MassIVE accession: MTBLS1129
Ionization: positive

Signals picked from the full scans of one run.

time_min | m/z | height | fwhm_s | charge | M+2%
2.28 | 457.990 | 1.1e4 | 2 | - | -
2.28 | 257.979 | 7.3e3 | 17 | - | -
2.28 | 609.982 | 7.0e3 | 2 | 3 | -
2.28 | 467.239 | 6.9e3 | 2 | 3 | -
2.28 | 181.071 | 6.8e3 | 2 | - | -
2.28 | 345.144 | 4.9e3 | 2 | - | -
2.28 | 555.790 | 4.9e3 | 2 | 2 | -
2.28 | 450.237 | 4.4e3 | 3 | - | -
2.28 | 356.436 | 4.1e3 | 2 | - | -
2.28 | 474.909 | 3.7e3 | 2 | 3 | -
2.28 | 275.100 | 3.7e3 | 2 | - | -
2.29 | 750.878 | 1.6e4 | 2 | 2 | -
2.29 | 397.704 | 1.4e4 | 2 | 2 | -
2.29 | 513.572 | 1.1e4 | 3 | 3 | -
2.29 | 475.751 | 9.8e3 | 2 | 2 | -
2.29 | 385.431 | 8.4e3 | 3 | 2 | -
2.29 | 560.773 | 7.5e3 | 2 | - | -
2.29 | 387.293 | 7.5e3 | 2 | - | -
2.29 | 385.683 | 6.7e3 | 3 | - | -
2.29 | 426.480 | 6.6e3 | 2 | - | -
2.29 | 769.851 | 6.0e3 | 3 | 2 | -
2.29 | 582.755 | 5.9e3 | 2 | - | -
2.29 | 503.744 | 5.8e3 | 3 | - | -
2.29 | 503.993 | 5.2e3 | 2 | - | -
2.29 | 446.260 | 5.0e3 | 8 | - | -
2.29 | 361.209 | 4.6e3 | 3 | - | -
2.29 | 579.775 | 4.6e3 | 1 | - | -
2.29 | 571.764 | 4.3e3 | 2 | - | -
2.29 | 326.653 | 4.1e3 | 2 | - | -
2.29 | 340.684 | 7.8e3 | 3 | 2 | -
2.29 | 435.216 | 5.9e3 | 2 | - | -
2.29 | 579.283 | 5.6e3 | 2 | - | -
2.29 | 239.969 | 5.4e3 | 13 | - | -
2.29 | 672.316 | 5.2e3 | 3 | - | -
2.29 | 435.464 | 5.1e3 | 2 | - | -
2.29 | 579.945 | 4.9e3 | 2 | 3 | -
2.29 | 244.657 | 4.6e3 | 2 | - | -
2.29 | 850.946 | 4.6e3 | 2 | - | -
2.29 | 680.358 | 4.0e3 | 8 | - | -
2.29 | 636.298 | 3.9e3 | 2 | 2 | -
2.30 | 239.152 | 8.7e3 | 3 | - | -
2.30 | 532.729 | 8.0e3 | 2 | 2 | -
2.30 | 464.268 | 7.9e3 | 3 | 1 | -
2.30 | 389.198 | 5.8e3 | 3 | - | -
2.30 | 373.215 | 4.4e3 | 10 | - | -
2.30 | 136.062 | 1.7e4 | 3 | - | -
2.30 | 533.617 | 1.7e4 | 2 | 3 | -
2.30 | 231.169 | 1.1e4 | 2 | - | -
2.30 | 320.079 | 8.3e3 | 3 | - | -
2.30 | 415.147 | 7.9e3 | 2 | 2 | -
2.30 | 280.129 | 7.9e3 | 2 | - | -
2.30 | 544.059 | 4.8e3 | 2 | - | -
2.30 | 799.916 | 4.8e3 | 2 | 1 | -
2.30 | 410.208 | 4.3e3 | 4 | - | -
2.30 | 503.273 | 4.1e3 | 3 | - | -
2.30 | 272.936 | 4.1e3 | 3 | - | -
2.30 | 546.265 | 4.1e3 | 2 | 3 | -
2.30 | 561.819 | 4.0e3 | 2 | - | -
2.30 | 588.817 | 3.9e3 | 2 | - | -
2.30 | 418.711 | 3.8e3 | 2 | - | -
2.31 | 207.071 | 1.5e4 | 2 | 2 | -
2.31 | 397.166 | 9.4e3 | 3 | - | -
2.31 | 413.135 | 8.7e3 | 3 | - | -
2.31 | 410.201 | 4.4e3 | 2 | - | -
2.31 | 494.011 | 4.2e3 | 2 | - | -
2.31 | 409.952 | 4.2e3 | 2 | - | -
2.31 | 800.427 | 3.9e3 | 3 | - | -
2.31 | 361.890 | 3.8e3 | 2 | 3 | -
2.31 | 397.170 | 9.1e3 | 3 | - | -
2.31 | 409.210 | 8.9e3 | 3 | 3 | -
2.31 | 551.558 | 8.1e3 | 3 | - | -
2.31 | 613.309 | 5.4e3 | 2 | - | -
2.31 | 394.227 | 4.9e3 | 3 | - | -
2.31 | 347.696 | 4.4e3 | 3 | - | -
2.31 | 399.232 | 4.0e3 | 3 | - | -
2.31 | 571.308 | 3.8e3 | 2 | - | -
2.32 | 494.260 | 8.6e3 | 2 | 1 | -
2.32 | 551.309 | 6.8e3 | 3 | 2 | -
2.32 | 537.786 | 6.7e3 | 2 | 2 | -
2.32 | 589.300 | 6.4e3 | 3 | 2 | -
2.32 | 734.740 | 5.2e3 | 2 | 3 | -
2.32 | 482.242 | 4.4e3 | 2 | 2 | -
2.32 | 743.358 | 4.3e3 | 2 | - | -
2.32 | 351.206 | 4.1e3 | 3 | - | -
2.32 | 334.139 | 1.0e4 | 2 | 1 | -
2.32 | 466.540 | 7.6e3 | 2 | 3 | -
2.33 | 348.176 | 1.5e4 | 3 | 1 | -
2.33 | 223.109 | 1.1e4 | 3 | - | -
2.33 | 346.222 | 9.9e3 | 2 | - | -
2.33 | 457.911 | 7.9e3 | 3 | - | -
2.33 | 453.986 | 5.8e3 | 2 | 2 | -
2.33 | 295.164 | 5.0e3 | 2 | - | -
2.33 | 337.181 | 4.9e3 | 2 | - | -
2.33 | 354.208 | 4.4e3 | 2 | 2 | -
2.33 | 604.979 | 4.0e3 | 2 | 3 | -
2.33 | 303.144 | 4.0e3 | 3 | - | -
2.33 | 243.184 | 1.7e4 | 3 | - | -
2.33 | 120.080 | 1.5e4 | 4 | - | -
2.33 | 229.155 | 1.4e4 | 4 | - | -
2.33 | 395.194 | 1.1e4 | 2 | - | -
2.33 | 166.086 | 7.8e3 | 5 | - | -
2.33 | 330.199 | 5.7e3 | 2 | - | -
2.33 | 369.212 | 5.5e3 | 3 | - | -
2.33 | 686.356 | 5.1e3 | 4 | - | -
2.33 | 411.953 | 4.5e3 | 2 | - | -
2.33 | 370.212 | 4.2e3 | 3 | - | -
2.33 | 336.673 | 4.0e3 | 3 | - | -
2.34 | 142.065 | 2.1e4 | 2 | - | -
2.34 | 130.064 | 1.8e4 | 2 | - | -
2.34 | 447.136 | 1.2e4 | 2 | 1 | -
2.34 | 243.044 | 1.2e4 | 3 | - | -
2.34 | 664.971 | 1.1e4 | 3 | 3 | -
2.34 | 306.040 | 9.7e3 | 3 | - | -
2.34 | 160.076 | 9.1e3 | 2 | - | -
2.34 | 302.080 | 8.1e3 | 2 | - | -
2.34 | 410.695 | 6.5e3 | 2 | 2 | -
2.34 | 498.981 | 6.3e3 | 2 | 2 | -
2.34 | 451.273 | 6.1e3 | 2 | 2 | -
2.34 | 499.232 | 6.1e3 | 2 | - | -
2.34 | 421.557 | 5.3e3 | 2 | 3 | -
2.34 | 301.192 | 5.1e3 | 2 | - | -
2.34 | 470.333 | 5.1e3 | 3 | - | -
2.34 | 808.431 | 5.0e3 | 1 | - | -
2.34 | 243.682 | 4.8e3 | 2 | - | -
2.34 | 329.192 | 4.6e3 | 3 | - | -
2.34 | 290.056 | 4.6e3 | 2 | - | -
2.34 | 91.054 | 4.6e3 | 2 | - | -
2.34 | 412.209 | 4.4e3 | 2 | - | -
2.34 | 631.823 | 4.4e3 | 3 | 2 | -
2.34 | 336.669 | 4.3e3 | 3 | - | -
2.34 | 436.252 | 4.2e3 | 4 | 2 | -
2.34 | 308.705 | 4.2e3 | 2 | - | -
2.34 | 341.015 | 4.2e3 | 2 | - | -
2.34 | 116.070 | 4.0e3 | 6 | - | -
2.34 | 365.182 | 1.5e4 | 3 | 2 | -
2.34 | 389.203 | 1.2e4 | 2 | - | -
2.34 | 284.071 | 8.6e3 | 2 | - | -
2.34 | 373.001 | 7.9e3 | 3 | - | -
2.34 | 261.143 | 6.2e3 | 2 | - | -
2.34 | 796.296 | 4.8e3 | 2 | - | -
2.34 | 501.376 | 4.2e3 | 2 | - | -
2.34 | 549.602 | 4.1e3 | 2 | - | -
2.35 | 831.491 | 1.2e4 | 2 | 1 | -
2.35 | 437.734 | 1.1e4 | 2 | 2 | -
2.35 | 853.471 | 9.5e3 | 2 | 1 | -
2.35 | 251.191 | 7.3e3 | 1 | - | -
2.35 | 515.353 | 3.8e3 | 2 | - | -
2.35 | 638.807 | 3.8e3 | 2 | - | -
2.35 | 520.228 | 3.7e3 | 3 | - | -
2.35 | 559.769 | 3.6e3 | 2 | 2 | -
2.35 | 548.774 | 1.8e4 | 2 | 2 | -
2.35 | 875.455 | 9.1e3 | 2 | - | -
2.35 | 440.257 | 6.0e3 | 3 | - | -
2.35 | 434.243 | 5.6e3 | 2 | 3 | -
2.35 | 426.738 | 4.8e3 | 2 | - | -
2.35 | 378.833 | 4.5e3 | 2 | 3 | -
2.35 | 290.485 | 4.1e3 | 2 | - | -
2.36 | 527.780 | 2.1e4 | 2 | 2 | -
2.36 | 237.125 | 9.7e3 | 2 | - | -
2.36 | 805.340 | 7.9e3 | 2 | 1 | -
2.36 | 501.256 | 6.6e3 | 3 | - | -
2.36 | 296.162 | 4.9e3 | 3 | - | -
2.36 | 364.839 | 4.3e3 | 2 | - | -
2.36 | 449.226 | 3.8e3 | 2 | - | -
2.36 | 546.755 | 3.8e3 | 3 | 2 | -
2.37 | 422.150 | 6.2e3 | 1 | 2 | -
2.37 | 466.230 | 5.9e3 | 2 | - | -
2.37 | 323.171 | 5.2e3 | 2 | - | -
2.37 | 396.173 | 4.7e3 | 2 | - | -
2.37 | 591.295 | 4.1e3 | 2 | 3 | -
2.37 | 267.136 | 1.9e4 | 2 | - | -
2.37 | 577.265 | 1.4e4 | 2 | 1 | -
2.37 | 492.726 | 7.4e3 | 2 | - | -
2.37 | 487.266 | 7.3e3 | 2 | - | -
2.37 | 366.686 | 5.7e3 | 3 | - | -
2.37 | 543.318 | 4.6e3 | 3 | 1 | -
2.37 | 488.578 | 4.4e3 | 3 | 3 | -
2.37 | 405.605 | 3.9e3 | 2 | - | -
2.37 | 378.640 | 3.9e3 | 2 | - | -
2.37 | 573.289 | 3.8e3 | 2 | - | -
2.38 | 453.237 | 1.5e4 | 3 | 3 | -
2.38 | 441.331 | 1.1e4 | 2 | - | -
2.38 | 503.244 | 1.1e4 | 2 | 1 | -
2.38 | 410.226 | 9.2e3 | 3 | - | -
2.38 | 288.836 | 6.5e3 | 2 | - | -
2.38 | 297.171 | 5.2e3 | 4 | 2 | -
2.38 | 169.046 | 5.1e3 | 63 | - | -
2.38 | 221.169 | 4.6e3 | 2 | - | -
2.38 | 679.353 | 4.4e3 | 2 | 2 | -
2.38 | 471.750 | 4.4e3 | 2 | - | -
2.38 | 215.098 | 4.2e3 | 3 | - | -
2.38 | 367.196 | 3.8e3 | 4 | - | -
2.38 | 432.750 | 4.6e3 | 2 | 2 | -
2.38 | 304.185 | 4.4e3 | 2 | - | -
2.38 | 661.304 | 4.2e3 | 2 | - | -
2.38 | 114.092 | 3.9e3 | 3 | - | -
2.38 | 360.853 | 3.8e3 | 2 | - | -
2.39 | 332.181 | 1.4e4 | 3 | - | -
2.39 | 379.631 | 9.0e3 | 2 | - | -
2.39 | 529.231 | 6.7e3 | 2 | - | -
2.39 | 279.096 | 6.4e3 | 7 | - | -
2.39 | 386.877 | 5.7e3 | 3 | - | -
2.39 | 383.200 | 3.9e3 | 1 | - | -
2.39 | 401.234 | 4.7e3 | 2 | - | -
2.39 | 534.289 | 4.6e3 | 2 | 3 | -
2.39 | 314.172 | 4.2e3 | 2 | - | -
2.39 | 358.208 | 4.0e3 | 6 | - | -
2.39 | 682.043 | 4.0e3 | 2 | 3 | -
2.39 | 407.237 | 3.9e3 | 4 | - | -
2.39 | 351.729 | 3.8e3 | 2 | - | -
2.39 | 380.223 | 3.7e3 | 9 | - | -
2.40 | 438.257 | 1.0e4 | 3 | 2 | -
2.40 | 748.333 | 1.0e4 | 2 | - | -
2.40 | 460.274 | 8.5e3 | 3 | - | -
2.40 | 393.644 | 8.2e3 | 2 | - | -
2.40 | 692.046 | 5.7e3 | 2 | 3 | -
2.40 | 480.777 | 4.8e3 | 2 | 2 | -
2.40 | 292.506 | 4.5e3 | 3 | - | -
2.40 | 408.715 | 8.5e3 | 2 | 2 | -
2.40 | 310.200 | 7.7e3 | 2 | 3 | -
2.40 | 873.513 | 6.9e3 | 2 | 1 | -
2.40 | 448.259 | 5.9e3 | 2 | - | -
2.40 | 464.794 | 5.5e3 | 2 | - | -
2.40 | 377.689 | 5.4e3 | 2 | - | -
2.40 | 422.747 | 5.4e3 | 3 | 2 | -
2.40 | 215.092 | 5.1e3 | 16 | - | -
2.40 | 459.246 | 4.4e3 | 2 | - | -
2.40 | 443.256 | 3.7e3 | 13 | - | -
2.41 | 431.196 | 5.5e3 | 2 | - | -
2.41 | 366.213 | 5.3e3 | 3 | - | -
2.41 | 276.181 | 5.1e3 | 2 | - | -
2.41 | 450.172 | 3.7e3 | 1 | - | -
2.41 | 482.258 | 1.0e4 | 3 | 2 | -
2.41 | 448.746 | 9.5e3 | 3 | - | -
2.41 | 440.748 | 7.5e3 | 3 | 1 | -
2.41 | 399.211 | 5.4e3 | 2 | 2 | -
2.41 | 386.209 | 4.2e3 | 2 | - | -
2.41 | 139.988 | 4.0e3 | 14 | - | -
2.41 | 386.008 | 4.0e3 | 2 | - | -
2.41 | 642.674 | 3.9e3 | 2 | 3 | -
2.42 | 482.510 | 9.4e3 | 2 | 2 | -
2.42 | 329.694 | 6.1e3 | 3 | - | -
2.42 | 616.272 | 5.6e3 | 2 | 2 | -
2.42 | 437.569 | 4.8e3 | 2 | 3 | -
2.42 | 392.715 | 4.6e3 | 3 | - | -
2.42 | 488.728 | 4.2e3 | 4 | - | -
2.42 | 261.143 | 2.0e4 | 2 | - | -
2.42 | 390.188 | 1.3e4 | 2 | - | -
2.42 | 546.264 | 5.0e3 | 2 | - | -
2.42 | 453.996 | 4.8e3 | 2 | - | -
2.42 | 446.259 | 4.8e3 | 3 | - | -
2.42 | 324.693 | 4.3e3 | 3 | 2 | -
2.42 | 676.333 | 4.1e3 | 3 | 2 | -
2.42 | 372.178 | 3.8e3 | 1 | - | -
2.42 | 655.851 | 3.7e3 | 2 | 2 | -
2.43 | 416.288 | 1.2e4 | 2 | - | -
2.43 | 536.506 | 9.7e3 | 2 | 2 | -
2.43 | 512.282 | 8.6e3 | 2 | 2 | -
2.43 | 718.308 | 5.1e3 | 2 | - | -
2.43 | 518.245 | 4.3e3 | 2 | - | -
2.43 | 715.001 | 3.9e3 | 2 | 3 | -
2.43 | 165.046 | 3.7e3 | 26 | - | -
2.43 | 540.792 | 2.0e4 | 3 | 2 | -
2.43 | 293.700 | 1.5e4 | 2 | 2 | -
2.43 | 586.389 | 1.4e4 | 2 | 1 | -
2.43 | 360.866 | 1.2e4 | 2 | - | -
2.43 | 536.754 | 9.6e3 | 3 | - | -
2.43 | 464.569 | 9.3e3 | 2 | 3 | -
2.43 | 474.768 | 7.6e3 | 2 | - | -
2.43 | 667.079 | 5.8e3 | 3 | 2 | -
2.43 | 559.767 | 5.5e3 | 2 | 2 | -
2.43 | 608.371 | 4.8e3 | 2 | - | -
2.43 | 696.344 | 4.1e3 | 2 | - | -
2.43 | 630.354 | 3.9e3 | 3 | - | -
2.43 | 362.542 | 3.8e3 | 3 | - | -
2.43 | 428.251 | 3.8e3 | 9 | - | -
2.43 | 489.230 | 3.7e3 | 4 | - | -
2.44 | 283.175 | 1.4e4 | 2 | - | -
2.44 | 713.369 | 1.3e4 | 2 | 2 | -
2.44 | 429.251 | 1.1e4 | 3 | 2 | -
2.44 | 373.516 | 7.1e3 | 2 | - | -
2.44 | 366.675 | 6.6e3 | 2 | - | -
2.44 | 361.207 | 6.3e3 | 3 | - | -
2.44 | 384.964 | 6.2e3 | 2 | - | -
2.44 | 533.865 | 5.6e3 | 2 | - | -
2.44 | 534.271 | 4.9e3 | 2 | - | -
2.44 | 327.149 | 4.9e3 | 3 | - | -
2.44 | 533.666 | 4.8e3 | 2 | - | -
2.44 | 405.236 | 4.6e3 | 4 | - | -
2.44 | 570.757 | 4.1e3 | 2 | - | -
2.44 | 513.297 | 4.0e3 | 3 | - | -
2.44 | 534.066 | 3.8e3 | 2 | - | -
2.44 | 466.774 | 1.2e4 | 2 | 2 | -
2.44 | 373.224 | 1.0e4 | 3 | - | -
2.44 | 488.564 | 7.0e3 | 2 | 3 | -
2.44 | 732.337 | 5.2e3 | 3 | - | -
2.44 | 385.221 | 5.0e3 | 3 | - | -
2.44 | 475.259 | 4.5e3 | 2 | - | -
2.44 | 512.951 | 4.4e3 | 3 | - | -
2.44 | 387.272 | 4.1e3 | 1 | - | -
2.44 | 366.927 | 3.8e3 | 2 | - | -
2.44 | 251.665 | 3.8e3 | 3 | - | -
2.44 | 300.195 | 3.7e3 | 3 | - | -
2.45 | 372.712 | 1.8e4 | 2 | - | -
2.45 | 517.302 | 1.4e4 | 2 | - | -
2.45 | 547.272 | 1.4e4 | 2 | 1 | -
2.45 | 293.112 | 7.9e3 | 3 | - | -
2.45 | 447.680 | 6.8e3 | 3 | - | -
2.45 | 463.755 | 6.6e3 | 2 | - | -
2.45 | 558.604 | 5.7e3 | 2 | 3 | -
2.45 | 743.909 | 5.3e3 | 2 | 2 | -
2.45 | 354.169 | 5.1e3 | 3 | - | -
2.45 | 316.212 | 1.3e4 | 2 | - | -
2.45 | 571.793 | 7.1e3 | 3 | - | -
2.45 | 293.116 | 6.8e3 | 3 | - | -
2.45 | 184.005 | 5.7e3 | 3 | - | -
2.45 | 403.888 | 5.7e3 | 2 | 3 | -
2.45 | 278.126 | 5.7e3 | 2 | - | -
2.45 | 412.167 | 5.6e3 | 2 | - | -
2.45 | 539.277 | 4.4e3 | 2 | - | -
2.45 | 543.819 | 4.4e3 | 2 | 2 | -
2.45 | 343.198 | 4.3e3 | 3 | - | -
2.45 | 361.678 | 4.2e3 | 2 | - | -
2.46 | 362.881 | 1.2e4 | 2 | - | -
2.46 | 375.224 | 6.5e3 | 4 | - | -
2.46 | 514.773 | 4.1e3 | 2 | - | -
2.46 | 478.277 | 3.7e3 | 4 | - | -
2.46 | 322.708 | 3.7e3 | 3 | - | -
2.46 | 244.657 | 1.1e4 | 2 | 2 | -
2.46 | 622.312 | 9.4e3 | 3 | 2 | -
2.46 | 610.327 | 5.9e3 | 2 | - | -
2.46 | 488.304 | 5.3e3 | 1 | - | -
2.46 | 477.218 | 3.9e3 | 5 | - | -
2.46 | 371.224 | 3.7e3 | 3 | - | -
2.47 | 295.164 | 7.8e3 | 2 | - | -
2.47 | 579.282 | 5.0e3 | 3 | - | -
2.47 | 570.348 | 4.8e3 | 2 | 3 | -
2.47 | 346.232 | 4.7e3 | 2 | - | -
2.47 | 455.719 | 4.6e3 | 3 | - | -
2.47 | 437.727 | 4.0e3 | 3 | - | -
2.48 | 471.231 | 1.3e4 | 2 | 3 | -
2.48 | 425.736 | 1.1e4 | 3 | 2 | -
2.48 | 430.264 | 8.3e3 | 1 | - | -
2.48 | 301.119 | 8.1e3 | 4 | - | -
2.48 | 470.719 | 8.0e3 | 2 | - | -
2.48 | 295.169 | 7.6e3 | 3 | - | -
2.48 | 398.238 | 5.7e3 | 2 | - | -
2.48 | 447.204 | 4.1e3 | 2 | - | -
2.48 | 353.928 | 4.0e3 | 2 | - | -
2.48 | 706.343 | 7.3e3 | 2 | 2 | -
2.48 | 353.677 | 6.0e3 | 2 | - | -
2.48 | 645.824 | 5.9e3 | 2 | 2 | -
2.48 | 455.711 | 5.8e3 | 3 | - | -
2.48 | 338.697 | 5.8e3 | 2 | 2 | -
2.48 | 530.273 | 5.7e3 | 2 | 2 | -
2.48 | 358.707 | 5.1e3 | 2 | 2 | -
2.48 | 637.836 | 4.9e3 | 3 | 2 | -
2.49 | 415.260 | 1.7e4 | 2 | 2 | -
2.49 | 430.887 | 1.3e4 | 2 | 3 | -
2.49 | 402.726 | 1.2e4 | 3 | - | -
2.49 | 683.296 | 8.3e3 | 2 | 1 | -
2.49 | 536.630 | 7.9e3 | 2 | 3 | -
2.49 | 518.264 | 6.4e3 | 2 | 2 | -
2.49 | 361.128 | 5.7e3 | 2 | - | -
2.49 | 409.172 | 5.2e3 | 2 | - | -
2.49 | 464.794 | 5.2e3 | 2 | - | -
2.49 | 519.286 | 4.9e3 | 2 | 2 | -
2.49 | 511.299 | 4.8e3 | 2 | - | -
2.49 | 346.528 | 4.0e3 | 2 | 3 | -
2.49 | 506.235 | 3.9e3 | 3 | - | -
2.49 | 423.188 | 9.7e3 | 2 | 1 | -
2.49 | 402.975 | 9.6e3 | 2 | - | -
2.49 | 384.771 | 6.2e3 | 2 | 2 | -
2.49 | 442.256 | 4.9e3 | 4 | - | -
2.49 | 177.138 | 4.0e3 | 2 | - | -
2.49 | 496.068 | 3.8e3 | 2 | - | -
2.50 | 467.267 | 1.4e4 | 2 | 3 | -
2.50 | 522.291 | 8.8e3 | 2 | 2 | -
2.50 | 174.022 | 6.3e3 | 2 | - | -
2.50 | 760.880 | 5.5e3 | 3 | 1 | -
2.50 | 393.728 | 5.5e3 | 4 | - | -
2.50 | 430.231 | 4.8e3 | 2 | - | -
2.50 | 424.896 | 4.7e3 | 4 | 3 | -
2.50 | 265.153 | 2.0e4 | 3 | - | -
2.50 | 403.230 | 1.0e4 | 3 | - | -
2.50 | 268.660 | 9.7e3 | 3 | - | -
2.50 | 382.159 | 9.3e3 | 4 | - | -
2.50 | 120.080 | 8.3e3 | 5 | - | -
2.50 | 617.860 | 6.9e3 | 4 | 2 | -
2.50 | 520.241 | 6.4e3 | 3 | - | -
2.50 | 594.264 | 4.5e3 | 1 | - | -
2.50 | 779.855 | 4.3e3 | 2 | 2 | -
2.50 | 401.286 | 3.8e3 | 2 | - | -
2.51 | 438.915 | 1.4e4 | 2 | 3 | -
2.51 | 352.220 | 1.1e4 | 2 | 2 | -
2.51 | 574.805 | 9.5e3 | 3 | 2 | -
2.51 | 394.228 | 7.7e3 | 3 | - | -
2.51 | 257.979 | 6.4e3 | 2 | - | -
2.51 | 495.221 | 6.2e3 | 2 | - | -
2.51 | 480.488 | 4.1e3 | 2 | - | -
